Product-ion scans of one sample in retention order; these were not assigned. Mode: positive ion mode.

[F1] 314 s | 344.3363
ions = {105.0350: 11, 163.0754: 35, 164.0775: 5, 242.2478: 4, 278.2848: 19, 279.2855: 5, 290.2802: 5, 291.2689: 6, 308.2950: 100, 309.2982: 26, 326.3026: 14}

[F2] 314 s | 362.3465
ions = {96.0067: 9, 102.0562: 10, 105.0333: 47, 106.0369: 9, 117.0016: 8, 120.0657: 12, 146.0968: 9, 163.0754: 68, 164.0784: 20, 173.1138: 8, 214.1180: 10, 246.1096: 9, 261.2549: 7, 279.2677: 9, 305.0742: 9, 308.2867: 11, 326.3075: 23, 327.3034: 14, 344.1509: 11, 344.3145: 100, 345.3217: 31, 346.3267: 16, 348.2553: 8}

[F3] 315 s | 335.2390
ions = {123.0454: 60, 127.1143: 50, 149.0603: 100, 160.0903: 48, 167.0993: 38, 224.9369: 50, 253.2501: 68, 273.8709: 57, 282.0680: 75, 293.2013: 57, 299.1651: 57, 311.1184: 50}

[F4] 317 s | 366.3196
ions = {109.1030: 72, 135.1176: 100, 169.0596: 49, 207.1355: 49, 218.0017: 49, 243.0962: 51, 257.1773: 54, 268.1594: 64, 271.1074: 51, 275.2082: 49, 323.1770: 54, 327.0737: 54, 333.2003: 49, 348.2643: 51}

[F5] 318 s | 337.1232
ions = {152.0706: 23, 159.1146: 17, 223.0948: 22, 246.0595: 28, 292.0414: 33, 294.0494: 24, 308.0015: 23, 335.2202: 100}

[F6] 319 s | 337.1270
ions = {181.1251: 26, 197.7867: 33, 226.9989: 26, 253.1583: 28, 261.2408: 31, 271.0715: 31, 335.2190: 100}

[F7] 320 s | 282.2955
ions = {117.0876: 31, 121.0979: 27, 122.1055: 29, 141.1270: 29, 155.0739: 36, 181.1545: 27, 201.1279: 34, 209.1865: 29, 221.2397: 31, 223.2047: 31, 227.1307: 29, 233.2114: 27, 243.0996: 34, 243.2236: 29, 252.2664: 100, 253.2703: 49, 264.2021: 30, 264.2661: 50, 265.2530: 24}

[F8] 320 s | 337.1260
ions = {107.0836: 34, 128.0597: 35, 148.9899: 32, 151.1175: 35, 204.0482: 34, 214.0633: 35, 215.0732: 29, 222.0982: 40, 223.1126: 34, 275.0763: 34, 275.8782: 29, 277.8730: 31, 293.2114: 34, 297.1703: 35, 334.9955: 29, 335.2226: 100}

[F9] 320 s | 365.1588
ions = {117.0661: 80, 151.0695: 100, 173.1163: 92, 210.0385: 80, 233.0627: 84, 243.1025: 56, 244.8915: 76, 275.2016: 84, 289.1437: 88, 363.1768: 64, 363.2202: 84}

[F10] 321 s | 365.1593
ions = {185.0689: 68, 191.0972: 100, 213.1618: 71, 256.2359: 89, 270.8816: 68, 281.0103: 71, 290.2739: 68, 301.0143: 86, 310.0461: 79, 324.0243: 68, 327.0414: 71, 327.2427: 71, 347.2558: 71}

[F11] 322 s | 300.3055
ions = {91.0559: 6, 106.0307: 7, 121.1012: 6, 137.1286: 6, 139.1077: 6, 153.0896: 6, 183.1750: 8, 184.0478: 6, 184.1314: 6, 226.1877: 6, 229.0779: 6, 239.9848: 6, 252.2683: 9, 253.2688: 10, 257.2446: 14, 258.2487: 6, 264.2737: 7, 265.0106: 6, 265.2728: 9, 267.0534: 5, 275.2579: 7, 281.1101: 6, 281.2301: 7, 282.2774: 100, 283.0219: 10, 283.2818: 22, 284.2823: 5}

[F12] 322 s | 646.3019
ions = {105.0336: 15, 149.0595: 66, 150.0626: 8, 315.1228: 26, 316.1261: 5, 332.1493: 5, 337.1053: 100}

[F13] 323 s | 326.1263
ions = {95.0854: 23, 105.0322: 74, 119.0837: 27, 134.1602: 23, 135.1152: 24, 149.0213: 22, 149.0589: 95, 163.0671: 26, 170.9752: 23, 179.1051: 24, 179.1930: 33, 199.0495: 31, 214.1876: 22, 225.0708: 27, 227.1306: 24, 233.0777: 27, 233.2113: 23, 251.0494: 25, 267.2702: 100, 285.2797: 93, 286.2817: 24, 293.0887: 22, 293.3031: 33, 302.0154: 25, 303.2924: 22, 308.2701: 24, 309.2517: 22, 311.0795: 23}

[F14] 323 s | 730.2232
ions = {105.0327: 6, 149.0598: 35, 175.1047: 6, 197.0126: 12, 215.0246: 13, 233.1597: 7, 239.0402: 6, 253.1011: 6, 265.1821: 6, 267.0538: 6, 285.9576: 6, 291.0229: 7, 292.0684: 7, 309.0594: 9, 309.9864: 6, 337.1082: 15, 346.0637: 6, 415.0459: 9, 415.4372: 6, 416.0649: 63, 417.0625: 20, 420.0537: 10, 434.0742: 100, 435.0796: 12, 436.0847: 13, 684.5130: 7, 728.2526: 6, 728.4691: 7}

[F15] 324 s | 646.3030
ions = {105.0334: 8, 149.0597: 37, 150.0628: 4, 315.1231: 18, 337.1052: 100}

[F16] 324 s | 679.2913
ions = {123.0806: 5, 237.1078: 4, 261.0191: 4, 268.2930: 5, 281.0304: 4, 337.0291: 6, 337.1044: 38, 338.1086: 12, 339.1164: 4, 346.1490: 4, 352.2606: 5, 363.2259: 5, 365.0770: 4, 365.1354: 100, 366.1419: 15, 367.1312: 4, 381.8351: 5, 383.1377: 5, 399.0726: 4, 419.2391: 4, 471.2449: 4, 520.6365: 4, 521.9984: 7, 524.6636: 4, 541.1594: 4, 562.6987: 5, 615.8656: 4, 640.1935: 4}

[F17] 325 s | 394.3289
ions = {110.0701: 78, 111.0768: 9, 121.0554: 10, 125.0960: 10, 139.0538: 10, 141.1600: 9, 153.1242: 8, 155.1135: 8, 156.0768: 100, 157.0808: 15, 177.0897: 16, 189.0033: 8, 237.0220: 11, 237.1414: 8, 247.1554: 9, 262.1445: 10, 277.1708: 9, 315.0018: 8, 337.1047: 11, 342.2061: 13, 347.1818: 9, 348.2995: 18, 350.3080: 10, 351.3208: 8, 371.2300: 10, 374.2708: 9, 375.2130: 9, 376.2937: 15}

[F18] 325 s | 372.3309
ions = {105.0320: 51, 109.0657: 17, 127.1165: 18, 129.0764: 21, 137.0961: 22, 149.0601: 100, 190.1118: 16, 256.2550: 21, 259.1946: 16, 313.2358: 53, 330.0866: 16, 337.1276: 18, 337.2444: 16}

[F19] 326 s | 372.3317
ions = {93.0742: 40, 105.0422: 48, 125.0915: 38, 146.0486: 38, 146.0943: 46, 149.0595: 38, 164.9666: 48, 171.1001: 78, 189.1160: 42, 243.2080: 52, 244.2043: 40, 256.0894: 42, 263.0787: 38, 268.2581: 82, 278.2209: 38, 292.2452: 38, 295.2164: 42, 301.1693: 32, 303.1601: 38, 313.2322: 100, 314.2451: 30, 330.1262: 52, 334.0608: 38, 334.1735: 42, 353.2692: 38}

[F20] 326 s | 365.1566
ions = {106.0368: 89, 111.0889: 74, 113.9677: 74, 139.9672: 74, 164.1123: 70, 167.1032: 100, 187.0213: 82, 193.1225: 70, 237.1536: 89, 243.0954: 70, 262.1605: 78, 280.0678: 74, 303.1497: 82, 323.1575: 67, 328.2648: 70, 348.2547: 59, 363.1170: 85, 363.2516: 59}

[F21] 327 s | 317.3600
ions = {105.0328: 31, 107.0836: 5, 109.1035: 5, 111.1141: 6, 115.1082: 5, 119.0903: 6, 127.0739: 5, 133.1030: 9, 135.1153: 5, 141.1624: 9, 149.0598: 100, 150.0616: 20, 151.1110: 6, 159.1407: 5, 159.9719: 7, 165.1243: 8, 175.1455: 5, 193.1600: 5, 197.1915: 6, 205.2000: 7, 207.1441: 5, 230.1670: 6, 245.2239: 11, 263.2425: 7, 275.8947: 7, 279.1138: 6, 299.2589: 6, 301.2869: 6}

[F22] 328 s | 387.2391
ions = {98.9727: 6, 107.0481: 18, 115.1082: 5, 133.0709: 6, 135.0801: 12, 136.0816: 5, 145.0665: 15, 147.0831: 15, 159.0777: 20, 163.0850: 5, 173.0941: 26, 191.1057: 100, 192.1095: 20, 206.9352: 6, 237.1477: 44, 238.1531: 6, 252.1152: 5, 271.2121: 6, 277.2237: 5, 283.2811: 5, 326.2939: 7, 343.1703: 5, 359.1393: 8, 369.2805: 23, 370.2812: 9, 377.1542: 5, 384.1929: 7, 384.3075: 5}

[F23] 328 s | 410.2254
ions = {91.0540: 88, 135.0757: 62, 159.0755: 88, 177.0967: 96, 246.9616: 85, 310.1580: 100, 324.1283: 77, 330.0973: 85, 330.9648: 73, 366.1367: 73, 366.1813: 96, 393.2292: 77, 405.2883: 73, 407.2768: 54, 408.2861: 69}

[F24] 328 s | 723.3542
ions = {91.0578: 9, 111.1183: 8, 132.0728: 9, 157.0982: 7, 181.1063: 10, 266.1187: 7, 298.1684: 7, 303.1948: 7, 333.2021: 9, 337.1053: 100, 338.1089: 16, 385.1404: 9, 391.2158: 7, 405.2162: 8, 408.2756: 13, 409.1927: 12, 456.1540: 9, 527.3171: 9, 530.2659: 8, 570.3265: 7, 574.1456: 8, 578.2593: 11, 585.3134: 8, 637.8110: 9, 645.3144: 12, 679.4147: 8, 703.5569: 8, 721.3865: 9}

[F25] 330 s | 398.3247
ions = {111.0784: 8, 121.1034: 8, 123.0783: 8, 132.0522: 8, 146.1015: 9, 151.0963: 9, 159.0764: 20, 179.0120: 11, 197.1160: 8, 205.1949: 16, 206.1894: 8, 209.2007: 10, 224.2113: 9, 245.1123: 8, 261.1355: 9, 287.1423: 8, 306.1479: 9, 337.1607: 10, 337.2817: 13, 345.1545: 8, 345.1841: 10, 353.0294: 9, 354.8585: 10, 363.2672: 15, 375.1704: 12, 381.2740: 100, 382.2703: 17, 396.2376: 8}

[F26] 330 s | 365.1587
ions = {93.0665: 51, 119.0849: 40, 123.0805: 47, 136.1154: 47, 142.9775: 49, 158.0115: 51, 159.1156: 49, 195.1447: 53, 243.0932: 100, 273.1440: 49, 324.2285: 56, 325.1527: 44, 333.2451: 35, 341.1223: 37, 343.1628: 49, 345.1951: 44, 347.2260: 47, 348.2484: 37, 350.2705: 47, 363.2215: 47, 363.2533: 37}

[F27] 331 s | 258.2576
ions = {91.0563: 28, 103.0790: 27, 109.1018: 55, 131.1104: 38, 135.1222: 31, 143.1059: 32, 151.1110: 27, 158.9627: 26, 163.0742: 54, 173.1476: 31, 179.1841: 24, 183.1754: 27, 197.1830: 28, 203.1763: 30, 206.1980: 26, 207.1743: 36, 208.1453: 26, 225.1812: 27, 239.1971: 27, 240.2290: 100, 240.2702: 26, 241.2139: 51, 243.1987: 28}

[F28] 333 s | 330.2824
ions = {105.0330: 38, 106.0492: 24, 107.0486: 5, 107.0835: 5, 109.1021: 6, 113.9762: 6, 127.1120: 5, 130.0880: 6, 149.0593: 100, 152.1171: 7, 165.0523: 5, 167.1443: 5, 181.1652: 6, 193.1944: 5, 194.2459: 5, 211.1781: 7, 225.1484: 6, 225.2226: 9, 227.2325: 5, 237.2199: 5, 245.1092: 6, 262.2346: 6, 277.2104: 7, 280.2242: 5, 287.2839: 5, 295.2290: 10, 310.3133: 5, 328.3225: 6}

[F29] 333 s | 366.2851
ions = {108.0795: 18, 112.0781: 39, 120.0795: 18, 121.1013: 19, 125.0403: 22, 129.0628: 39, 130.0488: 40, 145.1035: 21, 147.0790: 24, 147.1213: 18, 149.1306: 21, 151.0548: 18, 159.0755: 20, 205.1658: 20, 212.1239: 30, 216.1153: 24, 223.2046: 20, 240.2268: 18, 247.0866: 18, 273.1867: 20, 280.2076: 17, 286.1225: 17, 320.2511: 17, 324.2429: 17, 348.2559: 100, 349.2494: 17, 352.2507: 20, 359.1357: 36}

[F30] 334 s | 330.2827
ions = {105.0323: 22, 106.0497: 17, 119.0469: 8, 128.0619: 11, 135.1084: 9, 137.1334: 8, 147.0789: 8, 149.0262: 9, 149.0596: 100, 150.0644: 8, 163.1116: 9, 171.1040: 7, 196.1376: 8, 219.2098: 8, 225.2245: 8, 261.2311: 8, 277.2212: 5, 297.2457: 8, 312.2569: 12, 315.2363: 16}

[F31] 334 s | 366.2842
ions = {97.0654: 27, 104.0117: 25, 106.0758: 28, 113.0738: 32, 115.0869: 35, 121.1013: 28, 123.1181: 25, 128.0718: 29, 130.0507: 100, 147.0791: 29, 149.1306: 25, 157.0883: 28, 161.0551: 27, 185.1152: 21, 188.1378: 25, 221.1569: 25, 223.2076: 24, 224.1324: 25, 231.1091: 25, 243.1010: 23, 260.1782: 29, 267.1706: 31, 284.1184: 32, 305.2304: 36, 348.2546: 24, 349.2610: 28, 351.3134: 28, 359.1297: 25}

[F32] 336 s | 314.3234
ions = {95.0856: 7, 96.9264: 6, 105.0313: 23, 111.1163: 6, 149.0581: 32, 150.0626: 20, 170.0409: 8, 177.0995: 9, 205.1917: 6, 225.2218: 6, 243.2207: 8, 249.2323: 6, 277.2136: 4, 278.2853: 10, 294.2185: 6, 295.2346: 13, 296.2945: 100, 297.1740: 8, 297.2979: 24, 298.3095: 6, 302.8006: 6, 303.1813: 9}

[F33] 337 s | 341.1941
ions = {105.0334: 18, 105.0703: 12, 107.0489: 6, 107.0858: 4, 119.0459: 5, 120.0884: 5, 128.0666: 4, 129.0539: 4, 133.0653: 16, 135.0804: 17, 145.0642: 13, 147.0816: 7, 161.0925: 8, 163.0759: 32, 165.0946: 5, 167.1548: 5, 173.0962: 11, 191.1072: 100, 192.1087: 26, 209.1137: 4, 230.0829: 4, 245.2279: 8, 317.1723: 7, 325.1443: 25, 325.1784: 8, 326.1467: 10, 339.1951: 5, 339.3292: 5}

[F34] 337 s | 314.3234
ions = {92.0586: 8, 97.0988: 9, 97.9706: 10, 105.0323: 21, 106.0391: 9, 106.9932: 10, 117.0565: 8, 132.0662: 9, 137.1335: 8, 149.0205: 8, 149.0597: 61, 150.0659: 15, 162.0990: 9, 192.0965: 8, 193.0704: 13, 193.1256: 8, 249.2324: 9, 250.2063: 9, 261.2253: 8, 266.2795: 11, 277.1579: 8, 278.2819: 10, 279.2347: 15, 295.2203: 8, 296.2956: 100, 297.2975: 28, 312.3207: 6}

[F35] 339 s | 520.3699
ions = {91.0541: 29, 104.1075: 60, 124.9992: 60, 159.1333: 19, 184.0726: 100, 195.0061: 22, 200.8828: 20, 205.8899: 24, 207.0669: 26, 217.1455: 28, 220.9353: 28, 261.1348: 19, 289.1743: 20, 309.2276: 19, 320.0609: 23, 324.1250: 20, 337.2695: 22, 361.2316: 22, 383.1183: 20, 423.2831: 20, 424.4783: 29, 429.1852: 20, 448.2063: 22, 459.3062: 20, 498.4884: 29, 517.2715: 20, 517.3144: 23, 518.0270: 20}

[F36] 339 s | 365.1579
ions = {103.0528: 68, 106.0502: 82, 193.0564: 68, 237.2195: 64, 243.0984: 71, 267.1545: 79, 307.2066: 68, 328.2615: 68, 337.2701: 75, 345.2546: 79, 348.2608: 68, 363.1621: 100, 363.2543: 61}

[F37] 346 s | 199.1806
ions = {93.0695: 8, 95.0865: 8, 97.0634: 15, 97.1009: 12, 99.0819: 8, 107.0843: 24, 111.0785: 13, 111.1173: 8, 113.0959: 8, 115.0760: 11, 121.1020: 26, 122.0834: 10, 122.1023: 13, 123.1154: 14, 125.0955: 32, 135.1167: 26, 139.1106: 17, 139.1452: 8, 140.1202: 11, 149.0141: 8, 158.9617: 18, 163.1485: 100, 164.1513: 19, 165.1608: 9, 169.9370: 9, 176.9736: 8, 181.1586: 29, 182.1608: 23}

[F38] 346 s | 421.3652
ions = {91.0521: 76, 126.0517: 61, 135.0722: 63, 137.0938: 50, 141.1104: 53, 151.1086: 53, 161.0955: 45, 197.1189: 58, 209.1170: 50, 209.1548: 55, 215.1460: 53, 247.1710: 63, 250.1871: 66, 281.2403: 55, 294.2028: 55, 296.2985: 61, 318.2780: 100, 323.2234: 53, 347.2632: 50, 348.1375: 47, 363.3298: 79, 365.1414: 53, 386.2337: 55, 419.2773: 37}

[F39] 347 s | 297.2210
ions = {95.0506: 16, 107.9659: 15, 111.0785: 17, 113.0970: 16, 121.0984: 28, 123.1247: 16, 139.1113: 16, 149.1295: 16, 155.0714: 18, 163.0773: 16, 185.1960: 16, 187.1437: 18, 201.1871: 21, 220.2088: 15, 227.0478: 18, 231.2329: 16, 247.0366: 16, 255.0946: 15, 255.1295: 21, 257.2481: 100, 258.2518: 28, 261.1866: 16, 273.1383: 26, 276.2599: 22, 277.2148: 22, 282.2180: 16, 294.0937: 15, 295.2288: 18}

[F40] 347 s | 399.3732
ions = {296.2953: 100, 297.2967: 20, 298.3027: 9, 377.1795: 4, 397.2673: 5}

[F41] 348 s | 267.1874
ions = {97.1007: 6, 98.9834: 100, 107.0812: 4, 121.1033: 4, 123.0872: 5, 124.0840: 5, 135.1165: 5, 147.1175: 11, 151.1159: 5, 155.0466: 31, 157.9742: 6, 165.1302: 6, 173.0718: 5, 175.0654: 5, 181.0502: 5, 189.0552: 5, 205.1915: 5, 211.1082: 9, 224.2068: 5, 233.1911: 5, 241.0456: 5, 249.1523: 4, 251.2008: 9}

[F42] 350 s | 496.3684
ions = {99.0380: 24, 104.1077: 76, 106.0861: 24, 113.0633: 30, 123.0432: 29, 125.0000: 66, 151.1135: 28, 157.9417: 24, 166.0615: 35, 184.0732: 100, 185.0960: 24, 191.1413: 25, 235.1769: 29, 265.1629: 28, 313.1732: 26, 355.2559: 26, 364.2152: 35, 398.6517: 30, 410.1218: 29, 413.3370: 25, 414.2187: 25, 430.0342: 24, 441.2589: 24, 448.1393: 24, 478.3217: 26, 479.3285: 19, 487.8847: 26, 494.2592: 30}

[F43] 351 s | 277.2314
ions = {103.0608: 26, 105.0666: 27, 109.0977: 30, 117.0722: 29, 119.0825: 27, 120.0577: 37, 121.0980: 26, 125.1338: 29, 135.1169: 82, 136.1248: 32, 139.9931: 26, 145.1035: 26, 149.0945: 33, 150.0985: 26, 160.1229: 32, 160.9895: 27, 165.0867: 33, 181.1212: 30, 195.1361: 52, 196.9151: 29, 210.1491: 100, 213.9231: 29, 217.1629: 29, 221.1510: 41, 235.1128: 36, 243.2091: 34, 259.2042: 56, 261.2246: 51}

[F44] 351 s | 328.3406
ions = {105.0320: 7, 139.0350: 5, 149.0553: 5, 162.0153: 6, 193.1530: 6, 193.1905: 6, 222.2314: 6, 225.2260: 6, 235.2409: 6, 239.1540: 6, 280.2984: 12, 281.3056: 9, 285.2748: 15, 285.3092: 8, 288.2080: 6, 291.8851: 7, 292.3002: 10, 293.2987: 5, 295.2336: 8, 304.2897: 7, 310.3084: 100, 311.3153: 26, 312.3195: 6, 326.1395: 7, 326.3473: 4}

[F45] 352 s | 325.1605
ions = {95.0855: 6, 101.0604: 8, 117.0541: 7, 139.1101: 6, 165.1659: 7, 179.1412: 4, 203.1772: 6, 209.2267: 7, 219.1715: 6, 227.1696: 6, 239.2446: 8, 247.2523: 7, 265.2664: 7, 267.2698: 4, 280.2986: 12, 281.0436: 6, 282.1179: 6, 285.2806: 31, 286.2800: 9, 291.1044: 6, 292.3006: 11, 306.1515: 6, 309.9970: 6, 310.3095: 100, 313.0006: 6}

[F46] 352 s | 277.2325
ions = {91.0591: 14, 93.0695: 19, 95.0854: 33, 107.0862: 22, 109.1011: 22, 121.1009: 60, 135.0784: 20, 135.1160: 64, 139.0744: 13, 147.1187: 20, 149.1334: 36, 150.1357: 18, 151.1121: 20, 163.1472: 39, 173.1349: 22, 177.1252: 44, 181.1226: 36, 182.1291: 18, 183.1348: 19, 191.1385: 15, 195.1369: 100, 196.1414: 30, 209.1517: 33, 210.1507: 15, 217.1942: 25, 235.1684: 22, 241.1991: 22, 259.2079: 37}

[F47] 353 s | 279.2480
ions = {91.0560: 14, 95.0846: 61, 97.1007: 16, 107.0861: 29, 109.1008: 58, 121.1008: 23, 123.1153: 33, 125.0983: 15, 131.0839: 25, 135.1167: 58, 137.1341: 84, 149.1326: 61, 151.1472: 21, 163.1462: 44, 165.1635: 26, 173.1306: 35, 177.1308: 23, 179.0841: 16, 181.1246: 36, 182.1257: 15, 195.1381: 25, 205.1632: 15, 207.1356: 18, 209.1551: 32, 223.1685: 16, 236.1670: 17, 261.2208: 19, 277.2162: 100}

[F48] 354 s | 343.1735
ions = {97.1007: 7, 105.0331: 48, 106.0335: 6, 106.0486: 8, 124.1218: 5, 138.0912: 5, 147.1200: 5, 163.0751: 100, 164.0773: 22, 196.1015: 5, 235.2045: 5, 248.0691: 7, 265.2116: 5, 296.3041: 5, 314.1628: 4, 327.2610: 5, 341.2449: 8, 341.3499: 14}

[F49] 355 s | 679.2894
ions = {105.0321: 7, 107.0528: 7, 138.1364: 7, 163.0724: 7, 187.1003: 6, 191.1441: 6, 193.0896: 6, 277.2152: 7, 335.1908: 7, 336.2231: 6, 337.1048: 100, 338.1070: 28, 338.1689: 6, 351.2614: 7, 365.1365: 91, 366.1378: 18, 369.1378: 7, 404.1407: 7, 438.2281: 7, 439.2733: 7, 463.2774: 6, 480.1691: 6, 509.3663: 7, 530.2938: 7, 561.1390: 6, 615.4465: 6, 654.3309: 6, 677.3441: 14}

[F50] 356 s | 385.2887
ions = {109.0657: 8, 123.1204: 9, 130.9785: 9, 138.0896: 45, 139.0984: 8, 151.1001: 9, 161.1334: 9, 173.1007: 9, 189.1318: 8, 191.0863: 8, 196.0940: 100, 197.0928: 24, 211.0251: 8, 224.1503: 8, 261.2233: 8, 277.2173: 10, 285.2523: 8, 298.1207: 7, 317.1367: 8, 322.3134: 9, 356.6850: 9, 360.1171: 8, 360.1554: 9, 382.3015: 8, 383.1923: 8, 383.3401: 8}

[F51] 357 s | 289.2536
ions = {95.0858: 8, 97.0998: 15, 105.0687: 9, 109.1039: 17, 110.1021: 13, 115.0748: 14, 123.1169: 16, 125.0973: 17, 139.1131: 12, 153.1694: 9, 167.1484: 15, 179.1788: 23, 180.1816: 14, 182.1594: 9, 197.1896: 15, 215.1990: 13, 219.2097: 38, 220.2170: 9, 223.1988: 9, 225.2186: 20, 235.2005: 18, 237.2219: 19, 238.2214: 10, 253.2155: 30, 255.2323: 35, 256.2386: 13, 271.2270: 100, 272.2304: 13}

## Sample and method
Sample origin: Homo sapiens
Acquired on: maXis
Preparation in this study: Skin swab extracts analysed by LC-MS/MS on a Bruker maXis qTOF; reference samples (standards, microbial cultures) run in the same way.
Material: skin swab
Project: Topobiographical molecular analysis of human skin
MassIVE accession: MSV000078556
